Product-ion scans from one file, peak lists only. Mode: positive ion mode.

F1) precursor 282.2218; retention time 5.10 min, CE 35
89.0598 (23) 130.0499 (58) 131.0532 (29) 133.0858 (30) 134.0965 (999) 135.0997 (59) 150.0774 (85) 170.0965 (61) 210.1278 (131) 211.1356 (454) 212.1390 (45) 236.9957 (31) 264.0503 (58) 264.1057 (30) 264.1710 (36) 265.0913 (59) 282.2217 (113)

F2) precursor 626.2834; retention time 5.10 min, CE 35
286.1273 (62) 286.1476 (115) 383.1741 (62) 383.2059 (313) 384.2093 (49) 483.6918 (67) 483.7368 (105) 484.2380 (47) 540.2114 (86) 540.2641 (128) 540.7661 (56) 553.2852 (999) 553.3275 (59) 554.2330 (152) 554.2888 (226) 554.7896 (55) 555.2908 (46) 568.7772 (194) 569.2207 (99) 569.2788 (149) 590.7308 (119) 590.7919 (170) 591.2318 (55) 591.2934 (80) 617.2424 (98) 617.3066 (142) 617.7439 (49) 617.8087 (75)

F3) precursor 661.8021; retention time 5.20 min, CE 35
357.1603 (56) 357.1883 (89) 454.2061 (183) 455.2499 (59) 483.7373 (39) 511.2717 (29) 540.2116 (34) 540.2643 (49) 540.7663 (33) 568.7199 (68) 568.7772 (99) 569.2786 (43) 569.7842 (30) 617.2422 (57) 617.3064 (80) 617.8083 (36) 624.3279 (999) 624.3783 (58) 625.2649 (182) 625.3303 (272) 626.2473 (100) 626.3163 (116) 626.7472 (50) 626.8143 (69) 652.7581 (90) 652.8275 (142) 653.2594 (43) 653.3296 (66)

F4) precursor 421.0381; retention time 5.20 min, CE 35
244.1338 (25) 269.9744 (420) 270.9777 (26) 287.9849 (999) 288.9882 (62) 305.9954 (120)

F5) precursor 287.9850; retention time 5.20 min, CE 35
109.0783 (31) 170.0971 (31) 208.0342 (21) 229.1153 (27) 243.0722 (20) 244.1366 (58) 244.1526 (57) 264.9775 (21) 264.9946 (39) 265.0126 (37) 269.0690 (23) 269.1042 (29) 269.1232 (30) 269.1409 (40) 269.1593 (27) 269.9839 (999) 270.0511 (20) 270.0654 (36) 270.0870 (65) 270.1060 (58) 270.9677 (66) 270.9873 (67)

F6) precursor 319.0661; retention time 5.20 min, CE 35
143.0300 (999) 144.0407 (49) 261.1218 (54) 261.1398 (53) 278.8430 (31) 278.8628 (27) 296.8527 (39) 296.8741 (41) 300.8245 (21) 301.0621 (27) 301.0842 (40) 301.1067 (42)

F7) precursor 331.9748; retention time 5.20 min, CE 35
130.0498 (33) 147.0765 (72) 157.0498 (179) 157.0836 (887) 173.0485 (82) 191.0591 (181) 199.0215 (70) 213.0369 (50) 233.0696 (136) 234.0073 (268) 251.9110 (51) 252.0179 (978) 253.0217 (63) 255.0863 (39) 270.0286 (412) 271.0156 (68) 271.0322 (37) 288.0197 (217) 288.1484 (150) 289.0235 (36) 290.8802 (46) 291.0063 (60) 306.1589 (53) 308.9938 (72) 309.0531 (102) 313.0251 (35) 314.0850 (225) 331.9743 (999)

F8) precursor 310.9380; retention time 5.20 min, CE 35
124.9909 (43) 136.9219 (10) 143.0015 (24) 152.1069 (6) 154.9321 (10) 168.9808 (99) 186.9913 (159) 194.9600 (56) 196.9539 (20) 205.0018 (75) 212.9705 (143) 214.9644 (40) 223.0124 (8) 230.9812 (63) 247.0382 (9) 248.9916 (8) 266.9474 (23) 267.9700 (6) 269.0000 (17) 270.9648 (18) 283.1746 (22) 284.9586 (12) 287.0106 (19) 292.1185 (6) 292.1541 (6) 292.9273 (104) 293.2108 (9) 310.9379 (999)

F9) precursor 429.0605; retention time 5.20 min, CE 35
208.0281 (97) 226.0387 (62) 234.0075 (162) 252.0179 (536) 253.0216 (33) 253.0683 (27) 270.0285 (261) 296.8634 (24) 309.0390 (25) 331.9850 (24) 341.0807 (125) 349.1070 (330) 350.1104 (34) 354.0284 (76) 359.0913 (999) 360.0948 (124) 372.0392 (90) 377.1020 (283) 378.1053 (36) 385.0706 (775) 386.0757 (69) 386.9316 (106) 390.0497 (101) 403.0812 (327) 404.0858 (34) 410.9927 (53) 411.0503 (53) 429.0604 (235)

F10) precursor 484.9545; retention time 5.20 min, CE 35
168.9843 (117) 255.0070 (224) 255.0241 (463) 273.0165 (126) 273.0356 (250) 298.9945 (521) 299.0161 (999) 310.9242 (513) 310.9473 (721) 317.0039 (134) 317.0275 (253) 324.9721 (148) 324.9966 (280) 328.9338 (499) 328.9587 (889) 342.9815 (145) 343.0080 (248) 368.9591 (271) 368.9891 (754) 369.9925 (106) 386.9688 (422) 387.0004 (487) 387.9723 (112) 388.0042 (194) 404.9775 (361) 405.0122 (603) 466.9207 (184) 466.9639 (257)

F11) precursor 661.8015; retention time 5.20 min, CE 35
357.1475 (101) 357.1602 (195) 357.1884 (315) 454.2060 (646) 454.2471 (999) 455.2499 (208) 483.7368 (130) 511.2722 (106) 540.2117 (139) 540.2644 (200) 568.7200 (228) 568.7776 (337) 569.2793 (164) 569.7832 (98) 617.2424 (210) 617.3066 (289) 617.7438 (103) 617.8088 (144) 625.2651 (676) 625.3305 (976) 626.2477 (341) 626.3163 (393) 626.7481 (187) 626.8143 (273) 652.7581 (353) 652.8276 (531) 653.2599 (204) 653.3298 (296)

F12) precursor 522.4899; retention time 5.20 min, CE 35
187.1076 (36) 275.9912 (95) 324.0388 (23) 407.1776 (29) 410.2015 (150) 410.8701 (26) 412.1696 (42) 421.1750 (144) 421.6764 (57) 424.0552 (222) 424.0904 (33) 425.0585 (33) 442.1267 (47) 443.0192 (999) 454.2153 (84) 454.4662 (84) 454.7169 (42) 461.0297 (43) 478.7289 (43) 495.7247 (97) 495.9756 (93) 496.2264 (50) 508.9817 (46) 509.2313 (55) 509.4827 (49) 513.4842 (250) 513.7350 (225) 513.9854 (95)

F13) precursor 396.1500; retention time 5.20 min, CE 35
141.0204 (104) 184.1005 (59) 202.0997 (219) 202.1117 (552) 219.0548 (68) 220.0476 (46) 220.0884 (52) 220.1095 (326) 220.1231 (716) 221.1332 (53) 229.1236 (64) 231.0408 (205) 231.0556 (232) 248.0665 (40) 248.0829 (121) 266.0761 (141) 266.0942 (303) 266.1204 (46) 281.0818 (46) 297.9685 (52) 297.9901 (83) 342.1289 (66) 348.1057 (58) 360.1121 (208) 360.1411 (722) 361.1444 (98) 379.1248 (599) 379.1556 (999)

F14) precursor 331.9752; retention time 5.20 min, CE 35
156.0655 (94) 157.0496 (279) 157.0835 (141) 191.0590 (73) 199.0212 (112) 233.0698 (184) 234.0074 (298) 252.0180 (999) 258.0890 (103) 270.0287 (431) 270.9773 (75) 271.9696 (90) 287.1517 (141) 287.1869 (73) 288.0194 (264) 288.9882 (218) 289.9801 (188) 291.0052 (74) 303.0801 (82) 304.0256 (85) 308.9933 (89) 309.0532 (125) 313.0251 (73) 313.2733 (80) 314.0852 (343) 314.1393 (142) 315.1466 (355) 331.9740 (972)

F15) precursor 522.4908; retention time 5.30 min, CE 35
275.9914 (23) 443.0196 (999) 444.0226 (131) 444.1438 (119) 461.0300 (46) 513.4845 (39) 513.7355 (32)

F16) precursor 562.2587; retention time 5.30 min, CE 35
166.1227 (999) 167.1260 (67) 482.0667 (39) 482.1000 (36)

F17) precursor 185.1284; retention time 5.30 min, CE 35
126.0353 (999) 143.0397 (45) 143.0850 (40) 167.0296 (23) 167.0590 (22)

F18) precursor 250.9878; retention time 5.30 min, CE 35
168.0700 (132) 178.9976 (119) 179.0077 (467) 197.0073 (114) 197.0190 (135) 205.9837 (158) 205.9960 (999) 206.0076 (291) 206.9911 (892) 207.0037 (247) 208.0115 (128) 208.9705 (293) 208.9832 (322) 220.9948 (111) 221.0086 (112) 221.9778 (147) 221.9916 (167) 222.9854 (205) 222.9995 (257) 223.9931 (231) 224.0073 (291) 225.0009 (353) 225.0152 (433) 227.9888 (163) 228.0035 (733) 233.0727 (117) 233.9999 (322) 234.0149 (347)

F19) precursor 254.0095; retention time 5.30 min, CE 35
148.1157 (64) 165.1429 (23) 174.0475 (999) 175.0606 (63) 192.0961 (23) 192.1074 (24) 210.0146 (32) 210.0276 (33) 213.1166 (23) 213.1300 (25) 230.9876 (26) 231.0025 (24) 236.0831 (31) 236.0985 (30) 237.1157 (127) 237.1309 (27)

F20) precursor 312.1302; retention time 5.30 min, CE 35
180.0763 (999) 180.9322 (28) 180.9736 (26)

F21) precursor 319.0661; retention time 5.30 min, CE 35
143.0301 (999) 144.0407 (48) 201.1174 (44) 300.1447 (29) 300.1668 (24)

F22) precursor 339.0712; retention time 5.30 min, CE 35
162.0550 (96) 163.0390 (999) 163.0867 (21) 164.0423 (73) 164.0706 (150) 181.0718 (29) 225.1213 (21) 241.1547 (40) 259.0798 (23) 273.0870 (46) 280.0131 (47) 298.0239 (62) 298.9741 (33) 303.0974 (37) 316.9855 (30) 320.0770 (29) 321.1086 (188)

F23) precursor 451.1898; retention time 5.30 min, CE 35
150.0938 (348) 168.1050 (240) 183.1142 (236) 183.1245 (694) 200.1205 (396) 200.1323 (999) 214.0757 (154) 304.9706 (163) 316.1402 (118) 316.1639 (209) 322.9819 (186) 330.1549 (559) 330.1801 (984) 331.1839 (141) 364.1404 (153) 364.1703 (272) 390.1871 (105) 391.1826 (134) 405.1283 (179) 405.1985 (116) 415.1139 (160) 419.1427 (570) 419.1785 (903) 420.1820 (107) 433.0869 (600) 433.1250 (937) 434.1264 (151) 434.1790 (122)

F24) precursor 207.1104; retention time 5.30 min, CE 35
85.0283 (50) 91.0543 (130) 105.0698 (63) 119.0856 (133) 133.0648 (97) 147.0803 (66) 160.0392 (179) 161.0478 (242) 161.0961 (303) 162.0550 (999) 162.0913 (44) 166.0320 (55) 167.0016 (39) 178.0862 (48) 179.0703 (40) 179.0815 (41) 185.0124 (109) 188.0341 (37) 188.0708 (60) 188.0915 (67) 188.9490 (90) 189.0658 (50) 189.0912 (90) 189.1018 (87) 189.1274 (46) 190.0499 (817) 190.0864 (109) 203.0226 (48)

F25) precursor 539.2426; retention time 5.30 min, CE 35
148.1121 (141) 166.1227 (999) 167.1261 (71) 275.9917 (31) 377.0432 (23) 377.1942 (21) 389.9175 (28) 423.9168 (27) 442.1819 (89) 442.5165 (43) 458.9883 (146) 459.0206 (437) 459.1248 (28) 459.9937 (23) 460.0202 (69) 460.0863 (447) 460.1185 (172) 461.0693 (86) 478.0968 (55) 481.2617 (191) 482.2667 (27) 517.2218 (33) 522.0870 (41)

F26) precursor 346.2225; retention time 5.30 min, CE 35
109.1013 (36) 121.1012 (308) 122.1046 (21) 139.1118 (790) 140.1151 (51) 144.1019 (22) 149.0961 (38) 152.0567 (58) 152.0706 (44) 155.1067 (97) 167.1067 (245) 170.0812 (80) 171.0652 (183) 171.0992 (23) 185.1172 (48) 231.0740 (79) 239.1278 (115) 249.0847 (61) 251.1278 (211) 252.1312 (21) 269.1383 (999) 270.1418 (93) 282.1463 (23) 287.1489 (24) 303.1130 (28) 303.9573 (28) 329.0818 (23) 329.1817 (35)

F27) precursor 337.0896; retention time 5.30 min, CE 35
120.0444 (42) 142.9385 (35) 143.0161 (32) 148.0757 (70) 160.0757 (66) 162.0549 (999) 162.0913 (33) 172.0717 (49) 185.0421 (134) 199.0212 (73) 202.0700 (97) 203.0736 (54) 204.0759 (34) 205.0641 (34) 218.0426 (35) 258.0051 (74) 291.0976 (135) 295.9828 (33) 312.9901 (45) 313.9398 (38) 313.9922 (105) 314.0215 (82) 317.1182 (32) 318.1016 (30) 319.1311 (101) 319.9925 (42) 320.0768 (290) 320.1225 (81)

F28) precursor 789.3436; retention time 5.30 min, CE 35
256.0813 (23) 274.0920 (686) 275.0956 (71) 292.1025 (249) 366.1394 (65) 417.2214 (359) 417.7229 (141) 454.1551 (27) 498.2478 (320) 498.7496 (156) 499.2504 (34) 562.7692 (70) 563.2702 (42) 630.3563 (999) 631.3592 (258) 643.7952 (513) 644.2968 (378) 644.7981 (98) 657.2347 (72) 740.2636 (27)

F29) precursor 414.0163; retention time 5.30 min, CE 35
136.0618 (85) 237.0735 (119) 238.1073 (163) 239.0892 (52) 242.0482 (52) 252.0592 (98) 260.0587 (60) 269.9743 (290) 284.1255 (52) 285.1380 (87) 287.9849 (999) 288.9882 (64) 294.0285 (88) 296.1240 (75) 305.9955 (520) 316.0495 (50) 331.9489 (54) 333.9444 (52) 334.0597 (544) 335.0637 (53) 335.0901 (62) 349.0851 (92) 354.0496 (72) 371.0817 (83) 379.0957 (147) 384.0057 (79) 396.0058 (448) 414.0162 (89)

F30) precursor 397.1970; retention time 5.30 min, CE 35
169.1335 (826) 170.1369 (49) 199.0212 (47) 221.0420 (139) 221.0783 (117) 221.0918 (60) 221.1289 (59) 222.0756 (32) 222.1125 (50) 266.1069 (105) 268.0780 (31) 269.1492 (33) 271.1538 (63) 275.9911 (26) 276.9946 (44) 277.1158 (27) 280.1178 (26) 282.1423 (127) 284.0851 (83) 287.9847 (26) 298.1281 (33) 307.0135 (48) 354.0240 (25) 356.9801 (38) 379.0014 (25) 379.0994 (51) 379.1861 (999) 380.1901 (150)

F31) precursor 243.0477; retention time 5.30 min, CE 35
84.0808 (65) 85.0285 (77) 138.0915 (90) 153.0524 (178) 164.1069 (56) 169.0108 (90) 180.0644 (70) 183.0263 (64) 185.0809 (144) 197.0057 (456) 197.0422 (606) 197.1283 (112) 201.1236 (58) 201.9560 (252) 213.0442 (90) 219.9665 (999) 220.0032 (156) 220.9691 (55) 221.0402 (96) 224.0910 (136) 224.1030 (55) 224.1281 (75) 225.0370 (228) 225.0761 (333) 225.0952 (63) 225.1230 (257) 226.1075 (148) 229.1097 (92)

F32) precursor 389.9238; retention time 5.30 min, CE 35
196.0967 (23) 213.0746 (23) 213.1232 (114) 214.1074 (176) 275.1004 (37) 287.9850 (33) 309.9668 (999) 310.9701 (65) 311.0913 (27) 327.9774 (453) 328.9804 (31) 330.0074 (22) 389.9236 (113)

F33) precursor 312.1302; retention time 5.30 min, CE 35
180.1163 (999)

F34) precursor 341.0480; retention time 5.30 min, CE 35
164.0737 (584) 165.0100 (233) 165.0548 (23) 165.0771 (73) 166.0222 (123) 177.0191 (25) 181.0143 (124) 185.0158 (74) 199.0139 (405) 199.0257 (999) 200.0284 (35) 203.0273 (118) 225.1123 (200) 225.1264 (457) 226.1295 (51) 245.0871 (36) 269.1182 (70) 295.1342 (37) 296.9315 (51) 298.0216 (25) 298.9611 (39) 298.9820 (21) 322.1396 (27) 323.0326 (20) 323.1076 (42) 323.1317 (78) 324.0077 (63) 324.0321 (106)

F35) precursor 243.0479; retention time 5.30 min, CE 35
84.0823 (112) 114.0686 (130) 117.0875 (106) 138.0946 (115) 162.0590 (112) 196.9996 (251) 197.0114 (258) 197.0360 (349) 197.0477 (390) 197.1226 (102) 197.1342 (96) 201.9504 (128) 201.9620 (92) 219.9732 (999) 224.0846 (148) 224.0967 (261) 224.1096 (207) 224.1221 (77) 225.0297 (136) 225.0440 (131) 225.0685 (241) 225.0827 (307) 225.1013 (119) 225.1164 (313) 225.1304 (245) 226.0405 (92) 226.1003 (127) 226.1145 (128)

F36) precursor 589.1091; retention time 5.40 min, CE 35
241.0315 (36) 275.9916 (36) 309.0541 (60) 332.0587 (199) 334.1119 (35) 349.0852 (241) 350.0882 (27) 384.0686 (24) 402.0789 (144) 412.0634 (45) 430.0737 (999) 431.0765 (101) 440.0597 (22) 451.0745 (22) 457.0001 (34) 468.0899 (36) 470.1055 (44) 474.3279 (39) 508.9388 (49) 509.1319 (34) 509.9719 (23) 543.1047 (39) 571.0987 (261) 572.0813 (105) 572.3291 (23) 575.2242 (27) 580.2176 (42) 580.7133 (35)

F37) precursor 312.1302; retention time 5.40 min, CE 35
180.0500 (999) 180.8922 (37) 180.9849 (24)

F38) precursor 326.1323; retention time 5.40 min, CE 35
196.0259 (23) 211.1101 (999) 212.1136 (54) 213.0401 (359) 214.0566 (40) 250.0607 (21) 250.0775 (44) 253.1057 (28) 253.1225 (61) 264.0082 (46) 264.0265 (92) 281.0990 (26) 303.0954 (20) 308.1315 (34) 309.0923 (283) 309.1149 (119) 310.1183 (40)

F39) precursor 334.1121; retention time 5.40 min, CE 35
201.9860 (999) 202.9710 (74) 316.9481 (23)

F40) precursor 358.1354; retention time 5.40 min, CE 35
180.0915 (190) 181.1369 (49) 182.0848 (87) 208.0749 (149) 208.0874 (356) 209.0904 (34) 226.0987 (999) 227.1022 (41) 261.0347 (41) 277.9797 (45) 280.0921 (169) 280.1118 (320) 304.1121 (35) 312.1400 (62) 316.9715 (38) 316.9945 (67) 322.1241 (40) 334.9812 (35) 335.0063 (49) 339.0673 (34) 339.0929 (83) 340.0435 (471) 340.0697 (837) 340.1102 (44) 340.1360 (367) 341.0446 (59) 341.0724 (77) 341.1912 (81)

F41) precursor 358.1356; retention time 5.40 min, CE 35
180.0915 (576) 182.0845 (70) 208.0749 (419) 208.0874 (992) 227.1024 (123) 280.0920 (432) 280.1118 (829) 304.1127 (74) 312.0722 (56) 312.1169 (99) 312.1397 (188) 313.1427 (77) 314.1559 (50) 316.9946 (76) 322.1003 (60) 322.1245 (90) 335.0054 (61) 339.0932 (88) 340.0435 (573) 340.0697 (999) 340.0921 (80) 340.1099 (576) 340.1361 (988) 341.0457 (72) 341.0727 (107) 341.1386 (80) 341.1648 (71) 341.1915 (120)

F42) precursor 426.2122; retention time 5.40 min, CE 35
250.0976 (999) 251.0502 (29) 251.0554 (28) 408.1282 (77)

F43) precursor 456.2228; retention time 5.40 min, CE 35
269.0151 (146) 269.0336 (264) 280.1792 (235) 280.1988 (420) 281.0822 (96) 281.1689 (122) 299.0724 (148) 299.0940 (252) 315.0252 (176) 315.0487 (296) 334.1228 (59) 341.0024 (162) 341.0293 (256) 358.0533 (661) 358.0817 (999) 359.0123 (255) 359.0406 (421) 359.0591 (140) 359.0854 (112) 376.0624 (158) 376.0934 (243) 377.0520 (82) 396.0649 (63) 396.0973 (75) 438.1907 (440) 438.2292 (668) 439.1514 (104) 439.2319 (87)

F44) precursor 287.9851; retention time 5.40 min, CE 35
109.0761 (11) 170.0924 (8) 208.0280 (9) 211.0965 (9) 229.1092 (10) 243.0793 (10) 244.1444 (12) 264.9687 (11) 265.0034 (13) 269.1494 (12) 269.9743 (358) 270.0751 (10) 270.0976 (13) 270.9777 (25) 287.9849 (999)

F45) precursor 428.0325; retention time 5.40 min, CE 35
287.9849 (71) 305.9953 (25) 348.0753 (999) 349.0786 (107) 349.1066 (52) 410.0215 (60)

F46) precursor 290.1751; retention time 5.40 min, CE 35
90.0913 (599) 155.0855 (37) 168.1018 (322) 183.0803 (999) 184.0837 (94) 201.0909 (28) 272.1130 (334) 272.1640 (24) 273.1156 (49)

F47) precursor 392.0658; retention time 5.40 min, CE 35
208.0283 (50) 215.0225 (57) 215.0917 (89) 215.1106 (58) 216.0637 (74) 216.1020 (86) 217.0473 (57) 234.0075 (353) 252.0181 (999) 253.0218 (62) 270.0286 (377) 287.9851 (65) 294.0401 (57) 304.0858 (88) 309.9669 (165) 311.9626 (156) 312.1301 (65) 327.9775 (71) 329.9724 (67) 331.9261 (55) 331.9745 (102) 347.9214 (127) 348.0757 (422) 349.0256 (74) 349.9851 (232) 366.0859 (93) 374.0556 (106) 392.0657 (247)

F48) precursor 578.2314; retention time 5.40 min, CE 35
205.0975 (33) 228.0973 (39) 258.1085 (96) 329.1456 (62) 357.1404 (999) 358.1436 (137) 448.9955 (44) 480.9988 (62) 481.0809 (40) 485.1994 (47) 525.1947 (27) 527.2088 (37) 542.2203 (307) 542.7123 (500) 543.2148 (303) 543.7146 (37) 555.2280 (41) 555.7233 (63) 556.2240 (26) 557.2197 (111) 558.2222 (37) 560.2276 (29) 560.7155 (109) 564.2338 (194) 564.7344 (78) 569.2254 (472) 569.7233 (279) 570.2230 (36)

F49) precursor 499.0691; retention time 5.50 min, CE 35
286.1508 (130) 341.0110 (613) 342.0141 (51) 359.0216 (133) 379.1111 (34) 400.9468 (67) 401.1014 (999) 401.2141 (20) 401.9944 (35) 402.1043 (132) 402.1331 (79) 418.9950 (55) 420.0027 (39) 420.0621 (25) 454.1315 (40) 480.9961 (26)

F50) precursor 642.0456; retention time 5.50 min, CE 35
411.9054 (93) 510.0810 (24) 562.9681 (24) 610.0297 (867) 610.2801 (999) 610.5305 (676) 610.7810 (300) 611.0314 (96) 613.9597 (21) 624.0327 (41)

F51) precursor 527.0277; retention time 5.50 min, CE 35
429.0038 (999) 429.9686 (154) 446.8660 (24)
